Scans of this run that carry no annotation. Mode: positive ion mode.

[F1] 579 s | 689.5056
very strong (above 50% of base peak): 689.5056
medium (5-20%): 57.0691, 225.1120, 296.0947, 345.2107, 403.2946, 571.8401
weak (below 5%): 173.1196, 327.2063, 334.2084, 359.1538, 404.2974, 565.3014, 565.3672, 588.3442, 623.4017, 631.3406, 675.0947, 683.4160

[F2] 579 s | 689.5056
very strong (above 50% of base peak): 403.2917
strong (20-50%): 102.0684, 174.1235, 404.2979, 689.5087
medium (5-20%): 89.0587, 114.9985, 136.0376, 149.0580, 177.0634, 199.1498, 209.1299, 257.2491, 283.0450, 306.1779, 312.2387, 337.2715, 403.2047, 405.3014, 559.4274
weak (below 5%): 131.0704, 403.7177, 404.4504, 591.8477, 673.4506

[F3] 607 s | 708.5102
very strong (above 50% of base peak): 495.2636, 496.2709
strong (20-50%): 57.0700, 124.9964, 439.1974, 551.3248, 607.3892
medium (5-20%): 85.0995, 86.1026, 89.0584, 103.0365, 142.0576, 157.0996, 171.1492, 182.1216, 353.2910, 383.1372, 385.3725, 435.2274, 455.2461, 552.3298, 608.3876, 609.3908, 654.3748, 664.3575, 664.4434, 690.3652
weak (below 5%): 125.1353, 267.2129, 333.2232, 440.2010, 495.7906, 496.0227, 496.0615, 496.8422, 575.0852

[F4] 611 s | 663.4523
very strong (above 50% of base peak): 495.2648
strong (20-50%): 383.1383, 439.2013, 496.2692, 551.3263
medium (5-20%): 89.0604, 95.0832, 117.0920, 131.0828, 137.1311, 184.0727, 214.1184, 227.0666, 241.1021, 361.3054, 384.1394, 440.2058, 497.2643, 552.3319
weak (below 5%): 57.0703, 215.0563, 251.0475, 281.1691, 307.1077, 307.2658, 311.2954, 339.2717, 490.5331, 495.2109, 496.7921, 497.2153, 498.2749, 498.3243, 539.4347, 565.8641, 601.3785

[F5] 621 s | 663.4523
very strong (above 50% of base peak): 495.2639
strong (20-50%): 57.0705, 383.1412, 439.2025, 496.2654
medium (5-20%): 79.0527, 327.0783, 384.1388, 440.2066, 551.3323
weak (below 5%): 85.1028, 131.0863, 135.0791, 151.0758, 184.0722, 200.1406, 220.2119, 233.1921, 255.1393, 278.2829, 283.2627, 284.2641, 302.8717, 361.1652, 441.2093, 477.3107, 495.4308, 497.2695, 530.3807, 552.3246, 553.3362, 607.3828, 609.3397, 663.4426

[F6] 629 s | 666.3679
very strong (above 50% of base peak): 621.3083
strong (20-50%): 622.3119
medium (5-20%): 509.1842, 623.3112, 666.3673
weak (below 5%): 95.0884, 131.0702, 177.1135, 183.1783, 184.0723, 223.0514, 243.1714, 271.2045, 272.2052, 321.2243, 335.1758, 433.1557, 438.7252, 565.2508, 566.2495, 621.3777, 622.0117

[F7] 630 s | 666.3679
very strong (above 50% of base peak): 621.3082
strong (20-50%): 622.3141, 666.3649
medium (5-20%): 565.2443, 623.3152
weak (below 5%): 97.0993, 117.0902, 134.0878, 218.1920, 221.0376, 238.9881, 241.1960, 271.2042, 279.1185, 282.2772, 285.2194, 295.2229, 335.1761, 453.1204, 509.1842, 510.1838, 566.2530, 603.4530, 622.0915, 624.3155

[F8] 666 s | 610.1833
very strong (above 50% of base peak): 355.0693
strong (20-50%): 221.0836, 281.0513, 356.0700
medium (5-20%): 147.0641, 266.9964, 282.0475, 357.0684, 415.0353, 490.0567, 578.1231, 610.1869
weak (below 5%): 57.0700, 71.0844, 73.0475, 89.0597, 99.1165, 135.1027, 177.1106, 222.0838, 223.0786, 231.2113, 265.1949, 326.2216, 326.9623, 343.2791, 371.0984, 372.1023, 400.9829, 416.0370, 417.0356, 471.3445, 487.0728, 489.0621, 577.1205, 592.5853

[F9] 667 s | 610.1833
very strong (above 50% of base peak): 355.0691
strong (20-50%): 221.0840, 281.0498, 356.0691, 357.0659
medium (5-20%): 73.0463, 222.0830, 373.1026, 400.9822, 415.0330, 489.0538, 610.1815
weak (below 5%): 59.0483, 70.0666, 101.0947, 133.0861, 147.0626, 148.0614, 236.0872, 267.0001, 282.0525, 283.0505, 297.1777, 341.0101, 343.2003, 351.3589, 358.0675, 371.0972, 372.0958, 401.9818, 402.9849, 417.0308, 472.4420, 492.0506, 577.1235, 578.1230

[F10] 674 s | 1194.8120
very strong (above 50% of base peak): 563.2270, 564.2286
strong (20-50%): 219.1742, 619.2885, 675.3505, 676.3594, 677.3580, 732.4192, 733.4164, 787.4682
medium (5-20%): 83.0854, 107.0509, 163.1095, 196.0721, 259.1649, 415.1699, 472.2403, 528.2983, 565.2332, 620.2880, 729.2850, 730.2876, 731.4122, 768.3444, 787.5948, 788.4820, 843.5375, 844.5378, 846.5588, 880.4678, 899.6064, 900.6005
weak (below 5%): 145.1008, 732.3613, 901.6057, 1132.9352

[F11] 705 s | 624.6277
very strong (above 50% of base peak): 624.6276
medium (5-20%): 131.0708, 311.2920, 340.3563
weak (below 5%): 184.0745, 185.0753, 243.1020, 266.1970, 269.2236, 326.3045, 340.8334, 341.3552, 343.3656, 358.3662, 398.1388, 483.3654, 578.5488, 591.2727

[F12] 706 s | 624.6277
very strong (above 50% of base peak): 624.6277
medium (5-20%): 204.1093, 340.3588
weak (below 5%): 71.0846, 184.0709, 311.2962, 384.3499, 428.1435, 433.2503, 599.6816, 608.1023

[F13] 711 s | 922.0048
very strong (above 50% of base peak): 922.0104
medium (5-20%): 107.9650, 769.8674
weak (below 5%): 807.7009, 907.3977

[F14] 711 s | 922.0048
very strong (above 50% of base peak): 563.9659, 677.9769, 789.9796, 922.0088
strong (20-50%): 93.0139, 169.9552, 184.0675, 229.9183, 299.9258, 436.9469, 448.9406, 453.9433, 467.2821, 472.9330, 543.9602, 656.9780, 790.9968
medium (5-20%): 250.9091, 304.1648, 308.9564, 321.9228, 451.2562, 565.9564, 572.7314, 657.9665, 678.9809
weak (below 5%): 769.9728

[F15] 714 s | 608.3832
very strong (above 50% of base peak): 89.0599
strong (20-50%): 87.0428, 179.1182, 184.0724
medium (5-20%): 133.0838, 362.7255
weak (below 5%): 262.9193

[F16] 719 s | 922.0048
very strong (above 50% of base peak): 922.0092
strong (20-50%): 86.0956, 321.9235, 677.9697, 789.9933
medium (5-20%): 51.0032, 236.9583, 341.9366, 431.9453, 454.9283, 474.9337, 532.6719, 543.9559, 565.9631, 652.5048, 676.9720, 678.9627, 711.4725, 790.9996
weak (below 5%): 675.9960, 918.9067

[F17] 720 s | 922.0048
very strong (above 50% of base peak): 922.0146
medium (5-20%): 789.9745, 893.6993
weak (below 5%): 493.2184, 509.2989, 801.9746, 906.7279

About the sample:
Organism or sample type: Tolypocladium inflatum
Mass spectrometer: 6545 Q-TOF LC/MS
Preparation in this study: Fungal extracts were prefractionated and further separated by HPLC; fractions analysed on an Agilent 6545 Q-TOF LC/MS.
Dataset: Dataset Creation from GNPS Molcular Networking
